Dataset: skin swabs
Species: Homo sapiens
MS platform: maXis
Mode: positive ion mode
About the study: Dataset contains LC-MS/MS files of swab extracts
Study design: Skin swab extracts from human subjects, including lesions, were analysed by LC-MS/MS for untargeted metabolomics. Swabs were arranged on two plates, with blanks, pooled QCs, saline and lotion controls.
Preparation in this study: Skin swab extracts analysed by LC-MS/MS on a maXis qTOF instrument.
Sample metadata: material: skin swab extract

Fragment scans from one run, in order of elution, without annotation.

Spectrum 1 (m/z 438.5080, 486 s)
      Ion m/z    norm. int.
      390.920           999
      298.355           868
      186.234           763
      128.072           702
      210.148           666
      381.157           596
      314.202           552
      268.294           544
      436.489           447
      419.366           281
      198.967           158
      420.269           158

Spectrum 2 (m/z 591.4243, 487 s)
      Ion m/z    norm. int.
      591.424           999
      588.450            51
      213.110            33
      505.301            31
      367.762            24
      398.268            24
      251.151            22
      589.394            20
      589.454            20
      263.193            19
      320.997            19
      416.367            19
      229.219            19
      273.017            18
      273.135            17
      199.051            17
      578.388            16
      305.227            16

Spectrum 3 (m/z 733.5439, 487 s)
      Ion m/z    norm. int.
      733.542           999
      730.978           248
      730.475           242
      385.248            73
      693.408            70
      707.963            67
      731.484            66
      357.216            65
      287.246            59
      379.271            52
      400.411            52
      315.230            49
      731.972            49
      517.845            48
      272.193            47
      533.325            47
      173.158            47
      171.170            45

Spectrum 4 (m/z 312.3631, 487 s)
      Ion m/z    norm. int.
      312.360           999
       97.100           363
      221.116           355
      125.096           340
      285.283           281
      207.174           238
      228.117           226
      283.120           226
      310.307            47

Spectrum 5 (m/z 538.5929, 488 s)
      Ion m/z    norm. int.
      538.590           999
      536.611           527
      536.578           428
      270.316            49
      339.177            41
      299.331            39
      514.400            37
      281.291            35
      397.324            35
      167.928            34
      373.220            34
      324.025            32
      443.294            32
      184.984            31
      310.310            29
      536.492            29
      254.813            28
      271.259            28

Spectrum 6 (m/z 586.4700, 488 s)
      Ion m/z    norm. int.
      261.218           999
      586.463           728
      262.220           594
      569.437           421
      566.738           418
      242.188           382
      118.087           353
      171.170           330
      583.363           323
      219.124           284
      258.861           268
      184.886           251
      453.300           251
      173.126           248
      503.355           235
      572.364           235
      135.080           212
      583.565           212

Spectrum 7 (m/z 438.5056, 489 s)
      Ion m/z    norm. int.
      436.395           999
      424.367           831
      271.312           808
      265.074           775
      316.805           752
      365.266           752
      163.149           741
      423.363           719
      298.346           707
      128.952           673
      228.118           673
      394.773           673
      434.227           673
      376.795           618
      320.770           595
      311.077           584
      421.342           516
      383.314           505

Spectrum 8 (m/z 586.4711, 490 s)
      Ion m/z    norm. int.
      261.221           999
      262.226           453
      569.442           376
      586.466           376
      319.271           360
      487.327           192
      140.082           182
      263.223           178
      268.079           160
      583.611           160
      584.271           156
      193.125           150
      135.078           143
      420.144           143
      271.144           135
      525.256           131
      362.112           124
      485.342           118

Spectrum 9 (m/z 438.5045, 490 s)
      Ion m/z    norm. int.
       80.949           999
      423.364           908
      205.193           847
      250.796           777
      224.175           747
      329.855           696
      395.345           686
      275.236           656
      351.232           545
      372.828           545
      436.521           515
      436.394           414
      395.281           343
      219.170           212
      402.318           151

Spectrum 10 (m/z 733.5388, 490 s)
      Ion m/z    norm. int.
      733.542           999
      593.825            67
      730.228            64
      729.987            62
      711.522            60
      235.165            53
      699.479            52
      377.974            48
      134.093            47
      690.589            47
      674.777            46
      231.190            44
      731.408            44
      731.907            43
      731.522            43
      715.695            41
      184.122            37
      603.413            35

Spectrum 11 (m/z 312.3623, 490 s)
      Ion m/z    norm. int.
      312.362           999
      149.059           194
      155.065           194
      310.377           171
      208.035           140
      186.167           133
      310.315           117
      236.190           110
      292.042            92
      271.099            79

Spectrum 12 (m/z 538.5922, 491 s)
      Ion m/z    norm. int.
      538.591           999
      536.584           405
      536.596           372
      298.345            68
      294.209            50
      275.178            46
      360.876            43
      185.189            39
      284.223            39
      481.264            38
      300.056            34
      131.107            34
      284.329            33
      458.328            33
      184.892            32
      285.309            30
      521.768            29
      331.282            28

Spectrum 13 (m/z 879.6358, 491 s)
      Ion m/z    norm. int.
      879.633           999
      228.117            73
      686.957            65
      103.072            64
      860.822            49
      387.234            45
      506.915            42
      840.471            40
      437.010            37
      553.869            37
      429.160            36
      577.142            36
      429.207            35
      804.028            35
      404.731            34
      703.531            33
      877.735            33
      381.168            31

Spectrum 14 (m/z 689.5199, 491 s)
      Ion m/z    norm. int.
      689.510           999
      686.442           402
      686.935           245
      228.123           202
      687.502           153
      117.091           133
      186.128           109
      322.307           106
      389.257           104
      675.586           104
      293.703           101
      687.439            96
      157.127            95
      175.132            91
      375.253            91
      687.958            88
      633.884            79
      131.109            76

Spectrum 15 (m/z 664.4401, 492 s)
      Ion m/z    norm. int.
      664.436           999
      133.083           116
      661.451            87
      153.108            76
      221.133            72
      375.197            71
      499.297            71
      115.073            70
      631.452            65
      301.194            63
      429.228            62
      653.444            60
      283.266            60
      423.298            60
      175.012            56
      644.686            54
      661.555            54
      192.137            52

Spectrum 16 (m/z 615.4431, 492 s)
      Ion m/z    norm. int.
      615.445           999
      329.245           129
      319.218           101
      477.281            93
      228.135            92
      227.130            92
      573.355            90
      256.203            88
      445.268            81
      283.049            80
      612.409            78
      316.232            77
      317.195            66
      563.400            66
      487.313            63
      609.421            63
      331.284            62
      461.268            59

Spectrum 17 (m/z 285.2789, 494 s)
      Ion m/z    norm. int.
      107.095           999
      177.163           953
      226.103           851
      149.138           772
      228.101           658
      211.111           647
      160.092           579
      265.249           488
      242.208           454
      228.998           204

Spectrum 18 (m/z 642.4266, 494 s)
      Ion m/z    norm. int.
      642.420           999
      301.178           179
      117.085           172
      256.211           166
      474.852           164
      256.820           137
      161.118           135
      194.030           135
      399.270           126
      133.082           124
      135.090           122
      414.328           122
      619.410           122
      627.467           122
      377.220           118
      510.250           112
      524.341           105
      479.835           101

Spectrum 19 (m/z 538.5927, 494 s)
      Ion m/z    norm. int.
      538.591           999
      536.604           350
      228.125            47
      296.331            43
      491.281            36
      270.322            34
       89.062            32
      312.318            32
      284.302            30
       99.121            30
      499.240            28
      535.336            27
      342.065            26
      536.411            25
      254.252            25
      281.295            24
      314.341            24
      270.299            23

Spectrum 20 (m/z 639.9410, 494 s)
      Ion m/z    norm. int.
      343.022           999
      637.498           508
      177.110           491
      637.154           482
      336.739           443
      639.945           435
      359.202           431
      592.606           426
      289.175           418
      187.109           409
      140.068           383
      299.008           379
      637.057           370
      385.363           362
      309.283           357
      638.416           357
      438.245           353
      536.460           344

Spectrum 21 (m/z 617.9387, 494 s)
      Ion m/z    norm. int.
       89.058           999
      133.088           597
      609.416           559
      151.041           456
      615.445           421
      380.288           417
      228.121           413
      385.370           410
      251.186           387
      193.140           371
      387.247           360
      403.290           352
      102.068           348
      357.080           341
      609.913           329
      247.930           325
      249.173           318
      228.039           302

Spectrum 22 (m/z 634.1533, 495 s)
      Ion m/z    norm. int.
      634.149           999
      333.213           444
      375.105           244
      229.124           207
      437.233           207
      175.127           205
      233.174           198
      605.286           196
      141.067           194
      263.228           187
      598.408           185
      213.103           180
      221.150           161
      270.189           147
      355.799           147
      259.242           141
      428.356           141
      489.834           139

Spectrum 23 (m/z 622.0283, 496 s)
      Ion m/z    norm. int.
      622.026           999
      619.416           505
      620.417           340
      619.919           178
      311.948           116
      475.991            98
      246.925            86
      259.113            85
      117.095            83
      353.957            80
      320.756            75
      563.465            73
      373.977            67
      244.147            65
      395.961            65
      477.985            63
      540.015            61
      299.145            60

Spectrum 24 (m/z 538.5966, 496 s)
      Ion m/z    norm. int.
      538.591           999
      536.608           518
      282.281            94
      270.310            80
      314.342            59
      228.114            50
      424.322            41
      297.333            39
      536.515            37
      265.164            34
      284.285            33
      535.316            33
      285.297            31
      303.195            30
      536.710            29
      497.414            29
      298.342            26
      312.319            25

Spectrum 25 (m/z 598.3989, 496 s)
      Ion m/z    norm. int.
      598.396           999
      177.115           221
      216.131           153
      439.256           132
       89.059           125
      269.001           124
      287.165           124
      562.306           124
      349.241           121
      587.906           114
      223.076           112
      506.447           112
      265.200           105
      169.193           103
      439.918           102
      315.291            98
      342.699            93
      507.275            90

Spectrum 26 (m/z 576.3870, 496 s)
      Ion m/z    norm. int.
      576.383           999
      573.916            72
      358.276            61
      326.372            58
      564.435            57
      133.089            53
       89.061            49
      276.153            47
      565.391            47
       87.045            45
      405.349            44
      439.251            42
      299.366            42
      443.915            41
      280.236            40
      377.220            40
      573.481            37
      574.446            37

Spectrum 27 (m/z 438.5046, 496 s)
      Ion m/z    norm. int.
      438.502           999
      232.177            99
      200.115            98
      219.173            96
      283.216            91
      189.165            88
      373.076            78
      203.150            77
      226.248            62
      384.303            62
      356.974            61
      353.172            59
      419.325            56
      205.164            54
      422.338            54
      436.340            51
      393.192            48
      361.290            47

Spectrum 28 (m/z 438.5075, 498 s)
      Ion m/z    norm. int.
      421.349           999
      133.102           859
      201.159           565
      187.148           560
       95.088           488
      228.140           463
      380.929           439
      285.262           420
      175.142           415
      173.131           410
      298.344           401
      110.105           367
      274.873           352
      421.306           333
       82.946           328
      191.177           328
      254.025           314
      270.327           309

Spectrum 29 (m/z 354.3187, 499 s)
      Ion m/z    norm. int.
      354.318           999
      331.302           296
      332.304           158
      313.290           129
       99.060           123
      129.071            76
      295.282            59
      118.034            56
      336.305            54
      131.093            46
      173.143            42
      312.359            41
      104.059            41
      316.239            39
      113.074            39
      337.304            39
       97.046            37
      127.097            37

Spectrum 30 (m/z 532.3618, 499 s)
      Ion m/z    norm. int.
      532.355           999
       89.060           134
      529.548            95
      289.157            88
      529.394            87
      299.897            81
      217.088            68
      481.273            68
      530.590            68
      463.302            66
      438.921            63
      377.201            62
      472.327            62
      228.115            62
      458.318            60
      359.213            59
       98.983            58
      223.151            58

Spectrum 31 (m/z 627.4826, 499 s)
      Ion m/z    norm. int.
      261.219           999
      627.489           264
      319.262           247
      117.090           199
      320.265           179
      262.223           120
      118.095            94
      264.230            92
      233.173            91
      567.630            91
      175.134            87
      193.123            82
      103.074            79
      361.312            75
      378.304            73
      281.048            71
      177.131            68
      530.927            67

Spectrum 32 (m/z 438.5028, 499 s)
      Ion m/z    norm. int.
      438.504           999
      421.347           163
      203.188           125
      231.173           117
      177.162           116
      193.203           112
      394.328           112
      163.152            96
      131.087            90
      221.187            86
      191.177            73
      121.104            73
      362.256            69
      221.162            69
      135.079            60
      151.100            60
      413.373            60
      381.160            58

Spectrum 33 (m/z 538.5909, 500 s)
      Ion m/z    norm. int.
      538.591           999
      536.607           758
      536.581           605
      296.337            89
      298.344            74
      214.168            50
      510.319            50
      312.323            48
      461.383            45
      133.083            44
      284.333            43
      521.449            41
      140.068            39
      341.057            38
      270.305            37
      228.122            36
      271.311            35
      445.953            34

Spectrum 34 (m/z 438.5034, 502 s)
      Ion m/z    norm. int.
      438.504           999
      298.338            55
      380.894            55
      203.172            53
      436.479            49
      271.317            48
      243.141            47
      125.130            47
      271.162            47
      418.952            45
      436.258            40
      369.260            37
      270.309            37
      310.305            35
      390.968            35
      294.105            33
      403.820            33
      319.044            32

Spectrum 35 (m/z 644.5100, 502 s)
      Ion m/z    norm. int.
      261.221           999
      644.510           451
      301.250           112
      641.926           111
      262.228           108
      437.943            93
      319.263            88
      377.302            88
      627.491            82
      228.117            78
      587.318            78
      425.338            74
      587.554            73
      300.730            67
      175.133            65
      161.092            64
      628.496            64
      116.077            59

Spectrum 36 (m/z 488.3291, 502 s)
      Ion m/z    norm. int.
      488.333           999
      196.854           352
      478.353           333
      240.182           307
       87.040           303
      228.124           296
      427.319           284
      485.380           266
      233.175           262
      254.899           262
      481.256           243
      486.401           236
      333.166           225
      229.081           217
      335.236           206
      133.087           198
      486.528           168
      242.274           150

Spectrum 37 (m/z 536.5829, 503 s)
      Ion m/z    norm. int.
      282.284           999
      298.347           890
      296.324           802
      270.302           756
      534.573           688
      268.298           637
      255.266           575
      216.100           518
      207.098           466
       82.943           435
      204.054           424
      463.000           409
      212.146           393
      198.858           388
      285.325           367
      173.079           362
      294.313           362
      228.122           347

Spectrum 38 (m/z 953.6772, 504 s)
      Ion m/z    norm. int.
      953.669           999
      587.538           494
      228.123           365
      951.665           303
      910.538           287
      893.661           277
      687.779           269
      950.657           252
      265.054           226
      412.811           201
      599.308           201
      543.284           196
      952.153           196
      944.169           183
      874.098           177
      804.491           175
      873.106           175
      742.393           169

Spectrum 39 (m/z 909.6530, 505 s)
      Ion m/z    norm. int.
      909.647           999
      353.146            78
      905.689            78
      659.624            76
      331.117            68
      906.306            66
      495.425            65
      359.893            62
      907.651            62
      117.094            60
      247.166            54
      795.416            52
      727.469            45
      299.299            44
      281.052            44
      599.545            44
      320.019            42
      609.481            41

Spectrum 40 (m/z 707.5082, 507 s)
      Ion m/z    norm. int.
      707.506           999
      704.535           135
      445.270            54
      117.092            40
      703.523            34
      617.416            34
      705.526            29
      375.177            28
      269.002            27
      313.205            27
      278.230            25
      529.338            25
      536.556            25
      262.221            23
      262.197            23
      344.257            23
      588.992            23
      377.132            22

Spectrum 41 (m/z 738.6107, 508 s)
      Ion m/z    norm. int.
      145.122           999
      289.235           759
      736.497           405
      589.390           382
      735.551           367
      735.482           330
      577.472           232
      738.607           222
      721.611           220
      217.182           210
      715.039           197
      254.992           192
      279.141           185
      257.196           182
      722.586           182
      506.426           180
      371.054           175
      393.223           172

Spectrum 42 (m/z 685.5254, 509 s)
      Ion m/z    norm. int.
      261.220           999
      117.093           628
      319.262           525
      309.196           453
      378.324           386
      663.447           350
      682.936           299
      193.128           293
      401.233           293
      478.720           293
      228.120           281
      569.332           245
      107.963           241
      133.088           226
      244.846           220
      655.445           220
      176.143           217
      225.060           217

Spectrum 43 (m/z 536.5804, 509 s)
      Ion m/z    norm. int.
      536.576           999
      270.312            80
       87.083            63
      298.336            63
      299.343            58
      497.270            56
      495.298            54
      534.589            52
       85.099            50
      227.234            48
      284.318            47
      345.302            47
      131.112            44
      223.064            44
      133.087            44
      496.161            43
      282.275            42
      283.287            38

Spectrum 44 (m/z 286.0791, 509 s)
      Ion m/z    norm. int.
      228.118           999
      284.325           315
      230.128           251
      229.133           190
      228.163           184
      249.260           143
      257.130           140
      212.095            96
      176.114            44

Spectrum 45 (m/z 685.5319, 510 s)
      Ion m/z    norm. int.
      261.219           999
      319.261           332
      193.122           118
      117.089           109
      320.269            95
      115.072            88
      133.087            81
      262.231            78
      378.314            76
      319.293            72
      175.130            72
      177.138            68
      233.172            66
      331.220            59
      163.111            57
      136.083            56
       89.065            54
      523.333            53

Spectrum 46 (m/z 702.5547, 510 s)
      Ion m/z    norm. int.
      261.222           999
      702.558           753
      700.477           319
      301.255           277
      319.273           268
      699.470           263
      699.970           257
      263.229           169
      284.814           169
      325.225           163
      685.528           157
      402.285           152
      692.471           145
      664.080           138
      698.469           131
      198.871           129
      402.258           126
      476.139           120

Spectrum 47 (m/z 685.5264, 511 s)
      Ion m/z    norm. int.
      261.220           999
      319.262           387
      262.222           175
      685.533           150
      378.304            93
      309.209            91
      127.147            80
      193.124            72
      320.263            62
      115.078            51
      228.118            49
      377.304            45
      175.132            42
      667.547            42
      683.447            37
       97.057            37
      217.180            36
      332.185            35

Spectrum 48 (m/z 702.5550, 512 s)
      Ion m/z    norm. int.
      261.218           999
      702.554           355
      659.429           272
      262.227           252
      319.259           206
      645.485           171
      685.516           161
      115.074           150
      700.003           135
      228.118           134
      660.427           126
      486.382           105
      685.646            92
      251.165            90
      301.251            89
      238.227            88
      299.019            88
      457.294            88

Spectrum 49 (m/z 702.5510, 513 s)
      Ion m/z    norm. int.
      261.219           999
      262.223           541
      702.544           417
      659.421           179
      699.971           159
      685.523           146
      319.276           111
      320.279           103
      177.125            97
      115.075            75
      660.433            75
      686.509            74
      245.185            72
      700.914            72
      679.025            67
      221.150            64
      339.296            63
      504.155            63

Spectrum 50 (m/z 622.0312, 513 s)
      Ion m/z    norm. int.
      622.029           999
      227.928           171
      566.617           171
      289.940           148
      619.446           145
      323.235           134
      413.978           123
      267.945           114
      228.116           111
      279.156           108
      269.932           107
      605.608            96
      539.995            88
      560.411            85
      231.147            83
      290.929            83
      494.114            83
      230.944            80

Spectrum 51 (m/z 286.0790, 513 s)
      Ion m/z    norm. int.
      228.119           999
      284.295           271
       80.952           202
      229.125           130

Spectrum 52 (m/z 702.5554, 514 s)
      Ion m/z    norm. int.
      261.222           999
      699.981           344
      700.479           341
      699.477           307
      619.399           146
      262.225           140
      339.289            96
      319.263            93
      193.124            92
      429.095            92
      566.594            89
       95.083            87
      548.336            87
      177.125            84
      323.272            83
      152.094            79
      189.165            78
      291.717            77

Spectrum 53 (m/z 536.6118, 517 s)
      Ion m/z    norm. int.
      536.607           999
      228.119           103
      284.328            77
      270.318            75
      283.278            58
      177.115            55
      197.119            55
      180.870            54
      356.061            52
      271.307            52
      285.338            49
      282.275            44
      371.093            44
      169.189            42
      378.141            39
      408.772            38
      213.968            37
      534.604            37

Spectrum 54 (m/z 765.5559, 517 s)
      Ion m/z    norm. int.
      765.547           999
      762.581            83
      763.423            70
      640.416            63
      763.589            63
      228.124            50
      167.107            44
      719.470            43
      687.967            39
      481.251            37
      291.718            36
      387.245            36
      117.092            33
      179.009            32
      173.154            31
      761.557            31
      263.182            31
      589.565            31

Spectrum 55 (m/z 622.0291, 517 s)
      Ion m/z    norm. int.
      622.030           999
      229.919           162
      540.013           140
      393.975            95
      190.970            83
      620.401            82
      566.613            80
      233.966            75
      416.965            67
      334.930            67
      351.959            67
      205.139            66
      221.139            64
      214.988            64
      279.988            63
      352.191            62
      599.327            62
      359.222            60

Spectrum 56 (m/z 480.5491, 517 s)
      Ion m/z    norm. int.
      480.551           999
      478.528           149
      298.349           132
      228.119            68
       97.075            58
      223.082            50
      256.116            50
      285.285            50
      223.055            46
      233.048            35
      460.389            34
      257.169            19
      376.353             9
      228.093             9

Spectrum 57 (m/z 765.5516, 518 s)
      Ion m/z    norm. int.
      765.544           999
      762.576            72
      173.153            46
      175.130            31
      117.090            30
      763.545            24
      763.585            21
      256.161            20
      191.160            20
      503.313            20
      228.122            19
      587.546            18
      338.733            18
      194.125            17
      605.373            17
      243.122            17
      387.232            17
      419.042            17

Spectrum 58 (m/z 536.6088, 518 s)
      Ion m/z    norm. int.
      536.603           999
      228.121            83
      534.560            81
      282.277            65
      284.333            58
      298.348            56
      149.001            36
      162.910            35
      346.153            34
      300.311            33
      491.787            31
      270.961            31
      381.329            31
      334.156            29
      272.269            26
      473.796            26
      270.319            25
      247.031            25

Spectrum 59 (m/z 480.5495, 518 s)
      Ion m/z    norm. int.
      480.549           999
      478.542           126
      282.318            83
      196.866            67
      228.122            67
      298.344            54
      257.297            48
      382.340            42
      462.392            42
      264.197            40
      175.138            38
      198.094            38
      441.136            38
      268.304            35
      270.322            34
      264.848            32
      283.144            30
      270.340            24

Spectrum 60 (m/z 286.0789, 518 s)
      Ion m/z    norm. int.
      228.122           999
      229.118           463
      251.207           206
      239.197           173
      230.873           152
      243.875           138
      232.856           122
      280.147            91

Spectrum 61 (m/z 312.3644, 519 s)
      Ion m/z    norm. int.
      312.363           999
      228.122           207
      139.112           109
      295.942            85
      310.310            63

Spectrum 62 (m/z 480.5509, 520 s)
      Ion m/z    norm. int.
      480.547           999
      478.530           156
      256.821            60
      228.270            59
      423.439            43
       88.073            40
      353.105            37
      366.065            36
      214.254            35
      462.003            35
      228.115            32
      228.133            31
      478.395            31
      196.855            26
      152.032            25
      224.061            22

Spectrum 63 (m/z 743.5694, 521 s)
      Ion m/z    norm. int.
      261.221           999
      319.258           733
      262.223           467
      175.130           344
      320.267           254
      309.203           247
      233.172           228
      193.120           199
      320.324           183
      251.176           180
      567.611           171
      449.954           164
      349.245           158
      592.871           152
      115.080           149
      367.260           143
      149.103           142
      141.132           133

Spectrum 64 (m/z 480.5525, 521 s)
      Ion m/z    norm. int.
      480.548           999
      478.531           178
      228.119            83
      241.040            77
      357.073            69
      439.304            67
      368.825            62
      165.925            55
      140.067            52
      478.452            52
      455.902            44
      477.349            44
      270.313            43
      285.269            37
      312.925            31
      433.024            27
      275.147            15
      435.363            15

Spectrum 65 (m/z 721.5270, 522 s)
      Ion m/z    norm. int.
      721.518           999
      635.413            61
      719.555            50
      200.101            48
      230.126            37
      519.427            33
      237.169            31
      455.990            27
      706.754            26
      228.120            26
      184.104            25
      199.089            25
      719.465            25
      719.380            25
      359.805            24
      379.341            24
      641.451            24
      703.492            24

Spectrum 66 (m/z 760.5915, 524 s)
      Ion m/z    norm. int.
      760.594           999
      261.218           964
      262.227           244
      193.123           192
      319.261           178
      228.117           158
      286.096           129
      259.212           128
      559.511           125
      666.413           112
      640.490           111
      163.110           105
      182.128           100
      263.231           100
      743.587            99
      757.520            96
      655.837            93
      678.485            93

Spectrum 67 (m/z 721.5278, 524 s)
      Ion m/z    norm. int.
      721.525           999
      719.476           104
      718.563            85
      718.528            81
      171.061            55
      166.091            47
      513.271            45
      299.016            44
       95.086            42
      717.546            42
      379.153            42
      555.167            42
      228.120            41
      637.416            41
      133.096            40
      519.849            38
      645.106            37
      510.438            37

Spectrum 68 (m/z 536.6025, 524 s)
      Ion m/z    norm. int.
      536.610           999
      282.283           277
      298.344           141
       99.119            59
      281.291            56
      285.343            41
      534.563            40
      363.824            39
      210.122            39
      512.858            38
      229.125            38
      512.667            36
      534.594            36
      283.277            35
      246.800            32
      327.327            32
      444.885            29
      498.323            28

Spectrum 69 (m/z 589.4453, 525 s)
      Ion m/z    norm. int.
      589.440           999
      587.542           250
      228.217            71
      389.308            51
      331.198            46
      514.847            44
      587.687            44
      572.298            42
      103.074            39
      199.099            38
      337.154            38
      373.176            38
      386.151            35
      256.827            34
      245.154            33
      385.056            30
      385.144            30
      236.831            28

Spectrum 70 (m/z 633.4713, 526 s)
      Ion m/z    norm. int.
      633.473           999
      228.119            97
      115.076            78
      265.157            78
      371.019            69
       80.947            58
      429.316            57
      394.946            54
      209.117            53
      230.220            51
      353.217            47
      377.212            45
      133.087            44
      281.839            40
      621.450            35
      517.291            33
      630.555            33
      548.388            32

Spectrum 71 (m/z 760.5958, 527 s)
      Ion m/z    norm. int.
      261.222           999
      760.605           786
      757.514           782
      175.138           726
      371.100           573
      262.224           458
      191.145           454
      228.119           403
      425.227           391
      269.100           348
      640.820           336
      429.271           316
      173.153           308
      316.771           304
      505.337           296
      571.406           288
      301.251           280
      609.333           276

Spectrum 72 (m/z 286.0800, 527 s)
      Ion m/z    norm. int.
      228.119           999
      257.245           308
       85.103           159
      269.135           113
      284.284           104
      286.080            92
      284.332            90
      215.898            89
      258.245            83
      284.185            81
       80.947            61
      178.922            25

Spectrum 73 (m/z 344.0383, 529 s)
      Ion m/z    norm. int.
      228.118           999
       76.039           165
      247.240           103
      342.175            64
      228.176            43

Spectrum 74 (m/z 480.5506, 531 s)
      Ion m/z    norm. int.
      480.549           999
      228.119           157
      464.443           127
      478.536           117
      184.888            76
      285.278            74
      441.288            74
      240.227            71
      336.252            70
      241.131            65
      275.020            57
      465.443            53
      315.241            51
      142.894            47
      236.236            44
      299.353            41
      442.308            41
      250.858            38
